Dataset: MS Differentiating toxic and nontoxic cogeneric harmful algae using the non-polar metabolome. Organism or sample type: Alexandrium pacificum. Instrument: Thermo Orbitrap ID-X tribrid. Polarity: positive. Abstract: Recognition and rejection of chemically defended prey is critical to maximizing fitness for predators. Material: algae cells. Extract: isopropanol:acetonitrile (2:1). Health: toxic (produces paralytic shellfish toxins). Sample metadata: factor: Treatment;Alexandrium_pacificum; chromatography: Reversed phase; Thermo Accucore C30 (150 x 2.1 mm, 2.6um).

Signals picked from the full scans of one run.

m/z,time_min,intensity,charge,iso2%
804.744,8.47,1.0e6,1,19
852.793,8.47,7.9e5,1,31
936.802,8.47,5.3e5,-,-
924.838,8.47,3.9e5,1,-
1632.431,8.48,2.9e6,1,94
1024.833,8.48,1.9e6,1,27
549.488,8.48,1.0e6,1,-
864.802,8.48,9.3e5,1,-
1214.035,8.48,5.7e5,1,-
1044.896,8.48,5.1e5,-,-
1722.521,8.48,4.8e5,-,-
863.781,8.48,3.9e5,1,-
1606.415,8.49,2.2e6,1,55
878.817,8.49,1.4e6,1,-
523.472,8.49,1.1e6,1,-
577.519,8.49,7.3e5,1,-
843.684,8.49,6.2e5,1,-
829.747,8.49,5.0e5,-,-
1213.032,8.49,4.6e5,-,-
850.786,8.49,3.2e6,1,12
858.791,8.49,1.6e6,1,-
1575.444,8.49,1.3e6,1,47
1942.523,8.49,9.3e5,1,-
911.789,8.49,8.6e5,1,-
173.448,8.49,5.9e5,-,-
1280.958,8.49,5.3e5,1,74
1580.400,8.49,5.3e5,1,55
979.888,8.49,4.2e5,-,-
904.830,8.49,4.0e5,-,-
1661.457,8.49,3.7e5,-,-
801.695,8.50,3.3e6,1,19
1219.967,8.50,1.0e6,1,-
173.449,8.50,5.5e5,-,-
1714.531,8.50,4.3e5,-,-
998.817,8.50,3.8e5,-,-
1119.934,8.50,3.8e5,-,-
1268.979,8.51,9.3e5,1,46
992.901,8.51,4.3e5,-,-
1145.872,8.51,4.1e5,-,-
916.797,8.52,2.6e6,1,18
1679.507,8.52,1.7e6,1,70
1140.917,8.52,1.6e6,-,-
906.791,8.52,4.5e5,1,-
1684.462,8.53,7.1e5,1,73
930.848,8.53,5.2e5,1,-
953.873,8.53,4.5e5,-,-
1145.947,8.53,4.4e5,-,-
1163.998,8.53,4.4e5,-,-
877.796,8.54,2.7e6,1,-
902.817,8.54,2.2e6,1,17
1036.869,8.54,1.7e6,1,30
881.748,8.54,1.1e6,-,-
1705.522,8.54,1.0e6,1,68
1731.536,8.54,5.2e5,1,86
916.833,8.54,4.7e5,1,-
1119.934,8.54,4.5e5,-,-
886.786,8.54,4.1e5,1,-
887.746,8.54,3.9e5,1,-
1092.917,8.55,2.3e6,1,32
895.715,8.55,5.4e5,-,-
977.757,8.55,5.1e5,1,-
1710.478,8.55,5.0e5,1,79
982.880,8.55,4.3e5,-,-
869.700,8.55,4.1e5,1,-
913.762,8.55,4.0e5,1,-
1143.936,8.56,2.7e6,1,16
1116.916,8.56,2.3e6,1,-
968.864,8.56,6.8e5,1,23
903.741,8.57,8.6e5,1,15
1244.979,8.57,5.7e5,1,52
983.883,8.57,4.4e5,-,-
776.749,8.58,4.5e5,1,-
960.838,8.58,4.4e5,1,35
1142.932,8.59,3.4e6,-,-
728.659,8.59,1.3e6,1,11
1097.872,8.59,7.3e5,1,30
1118.923,8.59,6.7e5,-,-
436.342,8.59,5.6e5,-,-
1162.995,8.59,4.6e5,-,-
1121.872,8.60,6.6e5,1,30
1213.010,8.60,4.7e5,1,35
1147.887,8.61,1.0e6,1,-
493.408,8.61,8.5e5,1,-
1171.966,8.61,4.7e5,1,-
1133.851,8.61,7.2e5,1,37
1159.866,8.61,6.8e5,1,32
922.786,8.61,5.4e5,-,-
830.760,8.62,2.4e6,1,19
862.786,8.62,8.8e5,1,-
976.832,8.63,1.4e6,1,26
970.880,8.64,5.8e5,1,29
905.757,8.64,5.4e5,1,21
686.645,8.64,4.4e5,1,-
984.895,8.64,4.2e5,1,-
968.900,8.65,1.4e6,-,-
915.778,8.65,1.1e6,1,23
994.916,8.65,9.3e5,1,36
1041.889,8.65,4.5e5,-,-
970.907,8.65,4.2e5,-,-
938.854,8.65,4.0e5,1,-
